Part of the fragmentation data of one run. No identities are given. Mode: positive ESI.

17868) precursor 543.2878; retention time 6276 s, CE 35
m/z | rel. int.
:-: | :-:
409.114 | 1000

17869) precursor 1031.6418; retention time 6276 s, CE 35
m/z | rel. int.
:-: | :-:
629.577 | 448
658.569 | 216
778.243 | 1000
800.658 | 308
816.601 | 284
832.891 | 269
845.185 | 857
860.796 | 509
861.870 | 193
909.865 | 261
955.857 | 170
982.791 | 763
1000.897 | 316
1014.702 | 899

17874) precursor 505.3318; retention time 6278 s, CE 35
m/z | rel. int.
:-: | :-:
149.049 | 126
255.252 | 121
269.258 | 125
271.070 | 240
323.215 | 201
325.373 | 109
387.316 | 161
405.367 | 392
417.255 | 89
431.246 | 117
445.449 | 82
447.456 | 135
469.510 | 180
487.415 | 1000

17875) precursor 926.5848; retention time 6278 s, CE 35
m/z | rel. int.
:-: | :-:
310.151 | 190
434.448 | 503
597.336 | 211
738.408 | 852
792.610 | 544
864.877 | 323
866.850 | 257
868.728 | 1000
885.170 | 847

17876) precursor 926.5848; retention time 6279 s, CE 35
m/z | rel. int.
:-: | :-:
398.237 | 376
493.205 | 264
575.437 | 296
586.560 | 598
589.243 | 218
643.782 | 255
661.342 | 225
730.382 | 239
769.593 | 259
823.617 | 520
867.645 | 472
869.277 | 772
883.808 | 231
909.465 | 1000

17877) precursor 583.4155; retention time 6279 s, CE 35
m/z | rel. int.
:-: | :-:
167.053 | 87
207.081 | 74
221.189 | 142
329.235 | 64
371.342 | 66
375.343 | 143
403.247 | 104
425.359 | 66
491.374 | 287
509.449 | 96
527.363 | 113
547.514 | 151
564.710 | 234
565.526 | 1000

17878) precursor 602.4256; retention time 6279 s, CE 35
m/z | rel. int.
:-: | :-:
221.095 | 100
222.198 | 82
238.139 | 77
274.186 | 90
290.272 | 90
327.292 | 86
354.213 | 77
367.308 | 103
510.479 | 758
522.366 | 210
542.562 | 69
566.436 | 90
583.836 | 178
584.489 | 1000

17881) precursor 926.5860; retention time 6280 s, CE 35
m/z | rel. int.
:-: | :-:
389.424 | 191
619.352 | 190
699.950 | 187
792.387 | 1000
796.776 | 204
864.728 | 233
867.510 | 119
868.655 | 190

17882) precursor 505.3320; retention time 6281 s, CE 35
m/z | rel. int.
:-: | :-:
217.214 | 78
265.205 | 84
269.134 | 70
271.078 | 70
323.106 | 114
387.281 | 83
389.280 | 98
405.207 | 288
431.107 | 162
445.417 | 294
447.311 | 174
469.298 | 281
486.770 | 130
487.442 | 1000

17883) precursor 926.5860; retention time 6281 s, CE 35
m/z | rel. int.
:-: | :-:
408.486 | 291
567.476 | 338
585.176 | 261
671.770 | 417
807.643 | 262
824.799 | 259
825.482 | 260
864.471 | 290
865.540 | 520
867.475 | 662
868.089 | 420
869.875 | 1000
909.950 | 337
926.573 | 474

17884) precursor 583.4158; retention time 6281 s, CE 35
m/z | rel. int.
:-: | :-:
207.196 | 114
221.214 | 234
251.262 | 120
375.350 | 169
391.429 | 118
403.360 | 157
491.317 | 261
492.472 | 308
509.309 | 136
547.370 | 141
548.411 | 176
565.410 | 1000
566.473 | 674
567.330 | 457

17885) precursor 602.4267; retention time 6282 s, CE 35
m/z | rel. int.
:-: | :-:
222.110 | 95
244.031 | 98
315.261 | 141
326.391 | 90
353.379 | 109
444.478 | 100
508.371 | 95
510.438 | 624
514.516 | 91
522.467 | 130
542.408 | 106
544.762 | 209
566.410 | 314
584.537 | 1000

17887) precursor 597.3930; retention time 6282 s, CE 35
m/z | rel. int.
:-: | :-:
207.111 | 44
209.092 | 49
221.141 | 136
281.264 | 58
299.185 | 47
364.394 | 48
377.377 | 72
391.310 | 55
441.346 | 80
489.432 | 55
493.333 | 59
507.394 | 1000
563.400 | 89
581.408 | 519

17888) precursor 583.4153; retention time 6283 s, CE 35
m/z | rel. int.
:-: | :-:
166.985 | 95
209.143 | 116
221.058 | 181
249.239 | 113
329.315 | 102
337.369 | 106
403.169 | 141
446.326 | 96
491.397 | 276
492.349 | 397
548.576 | 168
565.530 | 1000
566.505 | 841
567.434 | 449

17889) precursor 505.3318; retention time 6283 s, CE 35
m/z | rel. int.
:-: | :-:
217.163 | 114
269.080 | 201
271.225 | 104
283.269 | 163
323.150 | 119
389.267 | 120
393.161 | 110
405.255 | 328
417.371 | 142
431.372 | 112
445.475 | 162
447.390 | 187
469.545 | 170
487.308 | 1000

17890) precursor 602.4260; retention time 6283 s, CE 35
m/z | rel. int.
:-: | :-:
222.826 | 888
336.197 | 619
412.077 | 299
451.237 | 352
474.307 | 417
483.716 | 338
514.694 | 804
534.392 | 289
544.649 | 737
556.488 | 1000
558.367 | 299
567.253 | 497
574.144 | 413
584.683 | 704

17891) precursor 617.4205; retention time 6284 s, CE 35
m/z | rel. int.
:-: | :-:
271.185 | 84
286.104 | 109
287.272 | 132
306.968 | 72
349.403 | 135
385.332 | 79
395.306 | 88
457.263 | 68
529.625 | 107
555.291 | 76
559.467 | 406
571.551 | 103
581.532 | 111
599.410 | 1000

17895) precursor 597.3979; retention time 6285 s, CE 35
m/z | rel. int.
:-: | :-:
207.157 | 42
209.119 | 40
221.192 | 149
281.250 | 57
299.311 | 36
377.367 | 54
391.365 | 54
415.463 | 37
441.455 | 64
489.461 | 44
493.423 | 41
507.356 | 1000
563.457 | 106
581.428 | 536

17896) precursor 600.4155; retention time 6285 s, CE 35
m/z | rel. int.
:-: | :-:
221.267 | 98
352.425 | 114
365.287 | 60
377.269 | 73
378.405 | 77
392.323 | 60
442.379 | 60
490.386 | 66
507.476 | 338
508.463 | 761
520.472 | 85
564.570 | 142
581.411 | 123
582.408 | 1000

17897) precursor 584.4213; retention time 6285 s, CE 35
m/z | rel. int.
:-: | :-:
167.018 | 229
211.167 | 141
221.151 | 250
235.168 | 151
251.295 | 196
265.126 | 172
375.247 | 172
443.238 | 143
446.299 | 218
491.316 | 372
492.260 | 447
565.478 | 1000
566.497 | 781
567.373 | 500

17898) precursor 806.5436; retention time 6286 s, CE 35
m/z | rel. int.
:-: | :-:
407.289 | 314
540.787 | 314
551.574 | 283
564.465 | 313
587.812 | 317
632.277 | 581
648.728 | 318
676.617 | 321
687.806 | 504
746.262 | 428
747.487 | 792
748.634 | 440
760.636 | 340
788.486 | 1000

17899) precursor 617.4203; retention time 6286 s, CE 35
m/z | rel. int.
:-: | :-:
210.149 | 80
221.084 | 92
281.268 | 96
286.298 | 207
303.220 | 105
499.788 | 117
513.474 | 107
529.056 | 216
555.492 | 99
557.482 | 407
559.053 | 316
559.748 | 288
574.315 | 96
599.408 | 1000

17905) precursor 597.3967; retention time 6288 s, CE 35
m/z | rel. int.
:-: | :-:
209.152 | 49
221.202 | 159
233.116 | 43
247.196 | 45
359.279 | 49
364.274 | 44
377.358 | 89
391.321 | 62
441.318 | 74
489.464 | 54
493.438 | 39
507.379 | 1000
563.534 | 97
581.386 | 650

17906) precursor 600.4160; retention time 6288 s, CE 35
m/z | rel. int.
:-: | :-:
221.185 | 91
352.290 | 97
365.338 | 56
374.226 | 40
377.234 | 42
378.359 | 63
442.049 | 44
494.393 | 49
507.257 | 138
508.491 | 617
526.341 | 71
542.373 | 43
564.486 | 146
582.386 | 1000

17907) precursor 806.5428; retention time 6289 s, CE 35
m/z | rel. int.
:-: | :-:
355.253 | 181
497.479 | 176
502.112 | 192
507.582 | 163
512.086 | 185
521.484 | 310
672.686 | 244
730.765 | 207
731.377 | 161
747.039 | 1000
747.819 | 206
748.618 | 485
788.177 | 270
788.916 | 479

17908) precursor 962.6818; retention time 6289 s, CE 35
m/z | rel. int.
:-: | :-:
603.432 | 683
801.720 | 809
829.156 | 732
843.755 | 759
873.536 | 1000
904.548 | 918
945.074 | 490

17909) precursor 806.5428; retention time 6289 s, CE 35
m/z | rel. int.
:-: | :-:
487.465 | 241
495.432 | 207
497.427 | 206
551.282 | 278
632.133 | 227
635.287 | 215
673.662 | 255
691.442 | 268
719.714 | 208
747.270 | 1000
749.308 | 400
761.495 | 441
788.494 | 206
789.618 | 465

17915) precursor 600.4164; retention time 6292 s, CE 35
m/z | rel. int.
:-: | :-:
221.104 | 59
264.208 | 46
287.183 | 53
352.279 | 46
365.299 | 53
388.101 | 50
392.333 | 67
416.347 | 57
508.478 | 291
542.387 | 51
544.384 | 46
564.396 | 100
581.344 | 49
582.396 | 1000

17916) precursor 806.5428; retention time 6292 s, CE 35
m/z | rel. int.
:-: | :-:
501.839 | 237
517.502 | 199
522.531 | 185
546.121 | 220
675.336 | 217
702.676 | 151
714.516 | 173
718.765 | 152
746.252 | 603
746.862 | 470
747.541 | 1000
748.563 | 580
770.910 | 233
788.706 | 188

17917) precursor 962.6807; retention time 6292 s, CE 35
m/z | rel. int.
:-: | :-:
309.304 | 491
335.232 | 459
541.771 | 427
571.779 | 1000
588.409 | 749
679.385 | 393
873.749 | 431
875.513 | 846
902.410 | 366
905.474 | 675
944.809 | 845

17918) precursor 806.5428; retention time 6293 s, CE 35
m/z | rel. int.
:-: | :-:
455.473 | 153
503.369 | 155
511.245 | 183
545.472 | 177
643.530 | 161
673.336 | 179
675.478 | 157
689.649 | 245
717.640 | 158
730.761 | 165
747.068 | 340
748.970 | 277
749.686 | 493
789.473 | 1000

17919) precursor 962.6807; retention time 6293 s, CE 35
m/z | rel. int.
:-: | :-:
564.191 | 621
609.391 | 971
630.682 | 590
651.598 | 720
667.415 | 862
680.829 | 920
681.517 | 566
714.229 | 742
719.509 | 508
731.529 | 500
735.583 | 676
863.760 | 537
903.755 | 959
945.366 | 1000

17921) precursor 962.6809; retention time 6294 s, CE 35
m/z | rel. int.
:-: | :-:
275.771 | 366
407.207 | 342
569.795 | 292
698.833 | 1000
700.432 | 298
701.290 | 320
749.682 | 765
876.150 | 410
903.644 | 662
943.872 | 766
944.788 | 473

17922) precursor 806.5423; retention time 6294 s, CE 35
m/z | rel. int.
:-: | :-:
383.240 | 281
433.256 | 390
511.379 | 260
527.459 | 274
575.464 | 381
643.620 | 413
644.538 | 305
673.553 | 435
733.609 | 241
747.256 | 1000
748.536 | 237
749.568 | 504
771.732 | 276
789.614 | 932

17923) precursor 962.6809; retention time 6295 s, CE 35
m/z | rel. int.
:-: | :-:
499.034 | 651
577.788 | 495
651.491 | 507
727.576 | 275
743.540 | 273
769.875 | 285
789.517 | 305
817.779 | 337
899.460 | 348
904.071 | 1000
915.809 | 635
919.636 | 412
929.393 | 448
945.616 | 339

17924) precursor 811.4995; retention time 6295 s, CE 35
m/z | rel. int.
:-: | :-:
315.211 | 53
519.339 | 1000
520.236 | 28
533.342 | 984
534.391 | 39
649.564 | 31

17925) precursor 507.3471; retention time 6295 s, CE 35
m/z | rel. int.
:-: | :-:
219.143 | 103
256.265 | 109
269.273 | 346
271.247 | 191
339.261 | 104
341.225 | 105
391.254 | 118
405.270 | 250
407.396 | 96
447.452 | 256
449.514 | 113
463.360 | 96
471.545 | 128
489.333 | 1000

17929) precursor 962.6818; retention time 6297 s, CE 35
m/z | rel. int.
:-: | :-:
423.451 | 385
555.350 | 364
659.713 | 227
701.433 | 355
751.655 | 329
759.396 | 179
789.629 | 225
791.134 | 288
863.870 | 229
878.985 | 216
889.412 | 468
903.463 | 1000
906.644 | 457
945.459 | 350

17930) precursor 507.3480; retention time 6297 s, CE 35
m/z | rel. int.
:-: | :-:
151.176 | 125
255.121 | 98
269.193 | 112
271.232 | 111
323.180 | 105
325.184 | 90
391.377 | 130
404.992 | 134
407.439 | 98
419.208 | 181
446.833 | 89
447.468 | 261
471.408 | 226
489.308 | 1000

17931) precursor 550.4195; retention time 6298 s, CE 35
m/z | rel. int.
:-: | :-:
173.184 | 71
199.168 | 81
209.186 | 89
223.126 | 85
225.276 | 63
237.102 | 75
249.190 | 66
298.373 | 127
321.094 | 67
336.289 | 130
458.264 | 1000
531.385 | 179
532.339 | 160
535.580 | 101

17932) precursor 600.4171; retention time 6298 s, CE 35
m/z | rel. int.
:-: | :-:
315.092 | 188
325.038 | 169
397.249 | 176
411.282 | 203
469.256 | 290
509.505 | 457
513.505 | 178
527.263 | 378
529.451 | 183
541.465 | 233
543.480 | 1000
557.624 | 163
583.528 | 985
586.531 | 200

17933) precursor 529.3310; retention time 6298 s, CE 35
m/z | rel. int.
:-: | :-:
393.212 | 1000
395.251 | 890

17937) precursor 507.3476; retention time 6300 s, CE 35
m/z | rel. int.
:-: | :-:
255.103 | 142
267.063 | 84
269.075 | 180
271.032 | 184
284.979 | 114
353.025 | 103
391.424 | 88
405.375 | 154
407.342 | 88
419.290 | 112
433.348 | 97
447.308 | 313
471.459 | 187
489.347 | 1000

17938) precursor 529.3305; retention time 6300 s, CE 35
m/z | rel. int.
:-: | :-:
393.223 | 1000
395.240 | 942

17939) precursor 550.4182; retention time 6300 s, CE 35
m/z | rel. int.
:-: | :-:
195.107 | 66
197.060 | 85
199.120 | 81
209.198 | 79
221.212 | 73
223.200 | 70
265.183 | 93
297.347 | 84
321.196 | 70
336.198 | 155
458.267 | 1000
531.495 | 202
532.566 | 121
535.445 | 74

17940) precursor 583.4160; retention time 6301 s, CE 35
m/z | rel. int.
:-: | :-:
247.284 | 116
351.312 | 146
403.287 | 229
423.334 | 125
437.656 | 119
445.238 | 177
491.368 | 156
497.232 | 117
521.280 | 141
523.471 | 160
527.447 | 118
537.211 | 167
551.009 | 153
565.199 | 1000

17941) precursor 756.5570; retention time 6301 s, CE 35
m/z | rel. int.
:-: | :-:
387.212 | 191
478.260 | 449
594.410 | 282
599.428 | 769
632.441 | 226
644.603 | 1000
668.511 | 273
697.813 | 370
707.396 | 239
710.991 | 245
712.405 | 264
721.091 | 334
737.700 | 313
738.528 | 774

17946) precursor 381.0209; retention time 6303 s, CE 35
m/z | rel. int.
:-: | :-:
263.292 | 1000

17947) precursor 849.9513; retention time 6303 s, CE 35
m/z | rel. int.
:-: | :-:
485.574 | 1000
717.646 | 753

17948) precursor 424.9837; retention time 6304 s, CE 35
m/z | rel. int.
:-: | :-:
201.269 | 831
251.139 | 285
342.469 | 1000

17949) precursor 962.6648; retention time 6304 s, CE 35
m/z | rel. int.
:-: | :-:
644.553 | 1000

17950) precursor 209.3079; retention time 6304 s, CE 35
m/z | rel. int.
:-: | :-:
101.136 | 83
107.148 | 99
122.877 | 97
146.837 | 195
168.104 | 393
176.846 | 91
191.014 | 1000

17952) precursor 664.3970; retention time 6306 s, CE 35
m/z | rel. int.
:-: | :-:
207.077 | 147
219.018 | 195
221.105 | 309
235.026 | 268
251.050 | 559
263.133 | 283
279.038 | 146
309.069 | 92
323.111 | 176
366.881 | 135
413.005 | 148
495.868 | 130
607.337 | 381
608.397 | 1000

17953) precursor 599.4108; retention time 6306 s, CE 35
m/z | rel. int.
:-: | :-:
203.171 | 174
209.141 | 177
234.080 | 446
237.135 | 375
302.842 | 274
353.432 | 367
443.410 | 342
463.345 | 246
508.346 | 290
509.404 | 1000
520.497 | 177
521.378 | 771
568.468 | 495
583.365 | 922

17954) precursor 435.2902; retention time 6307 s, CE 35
m/z | rel. int.
:-: | :-:
166.981 | 134
182.190 | 166
219.140 | 110
267.241 | 123
289.082 | 111
295.675 | 144
300.359 | 110
355.342 | 163
377.370 | 291
393.998 | 317
399.186 | 157
415.425 | 109
417.354 | 1000
421.507 | 124

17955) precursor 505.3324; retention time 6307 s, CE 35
m/z | rel. int.
:-: | :-:
217.150 | 172
269.261 | 253
271.217 | 135
283.229 | 106
336.983 | 259
371.057 | 156
393.195 | 178
395.010 | 124
405.231 | 162
455.956 | 81
464.143 | 95
469.356 | 196
487.266 | 1000
493.263 | 104

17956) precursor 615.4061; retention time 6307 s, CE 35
m/z | rel. int.
:-: | :-:
221.074 | 171
233.261 | 130
243.249 | 60
286.268 | 63
353.287 | 63
376.909 | 87
389.257 | 103
393.348 | 81
427.209 | 82
509.453 | 138
523.350 | 920
569.118 | 91
579.443 | 156
597.439 | 1000

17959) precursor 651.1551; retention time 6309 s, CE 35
m/z | rel. int.
:-: | :-:
271.050 | 1000
272.065 | 824
404.242 | 21
433.067 | 50
434.045 | 65
476.193 | 35
519.161 | 366
520.218 | 840
566.044 | 108
634.290 | 23

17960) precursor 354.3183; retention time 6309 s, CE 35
m/z | rel. int.
:-: | :-:
295.118 | 68
313.133 | 1000
331.002 | 387

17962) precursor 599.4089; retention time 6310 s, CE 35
m/z | rel. int.
:-: | :-:
209.194 | 102
221.197 | 216
377.317 | 112
415.154 | 151
431.381 | 93
441.348 | 126
489.466 | 112
507.351 | 1000
557.604 | 147
558.219 | 105
562.784 | 111
575.916 | 137
581.059 | 447
581.707 | 727

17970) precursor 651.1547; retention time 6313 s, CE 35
m/z | rel. int.
:-: | :-:
271.093 | 1000
433.188 | 60
475.125 | 36
519.073 | 641
565.122 | 50

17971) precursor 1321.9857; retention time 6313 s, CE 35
m/z | rel. int.
:-: | :-:
765.947 | 46
865.994 | 61
877.967 | 174
977.981 | 252
979.048 | 69
989.992 | 319
991.164 | 40
1077.947 | 197
1078.995 | 74
1090.032 | 716
1090.967 | 96
1170.031 | 41
1190.004 | 1000
1191.138 | 163

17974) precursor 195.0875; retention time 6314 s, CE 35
m/z | rel. int.
:-: | :-:
137.943 | 1000
153.963 | 37
177.027 | 22

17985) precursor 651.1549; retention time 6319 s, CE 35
m/z | rel. int.
:-: | :-:
271.112 | 1000
403.217 | 22
433.093 | 51
475.148 | 26
519.072 | 619
565.220 | 50

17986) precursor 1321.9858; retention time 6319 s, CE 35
m/z | rel. int.
:-: | :-:
766.016 | 65
865.929 | 73
877.998 | 190
878.984 | 35
977.934 | 253
979.050 | 57
989.983 | 330
991.025 | 37
1077.922 | 221
1079.005 | 48
1090.028 | 655
1091.001 | 103
1189.961 | 1000
1191.064 | 150

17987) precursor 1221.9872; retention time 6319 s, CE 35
m/z | rel. int.
:-: | :-:
665.967 | 31
766.021 | 52
778.003 | 92
866.039 | 31
878.070 | 200
879.084 | 36
890.027 | 153
977.968 | 237
978.900 | 79
989.961 | 484
990.973 | 84
1089.975 | 1000
1091.081 | 171
1221.971 | 570

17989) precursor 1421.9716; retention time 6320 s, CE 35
m/z | rel. int.
:-: | :-:
865.957 | 76
877.991 | 82
966.013 | 49
977.991 | 319
979.075 | 51
1077.957 | 336
1078.965 | 43
1089.963 | 622
1091.120 | 37
1169.986 | 37
1177.893 | 184
1189.939 | 1000
1190.967 | 38
1290.012 | 965

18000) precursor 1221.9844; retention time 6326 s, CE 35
m/z | rel. int.
:-: | :-:
511.839 | 48
667.247 | 57
766.010 | 108
866.049 | 120
878.038 | 187
878.969 | 54
889.914 | 94
977.935 | 275
979.200 | 118
990.048 | 493
991.060 | 88
1070.181 | 123
1090.046 | 1000
1091.122 | 330

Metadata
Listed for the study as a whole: Petroselinum crispum, blank sample
MS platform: LTQ-FT (Thermo Fisher Scientific)
Sample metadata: tissue: shoot; treatment: greenhouse grown, 34S labeled; cultivar: Paramount; organism: Petroselinum crispum
Study: LC-MS analysis of parsley
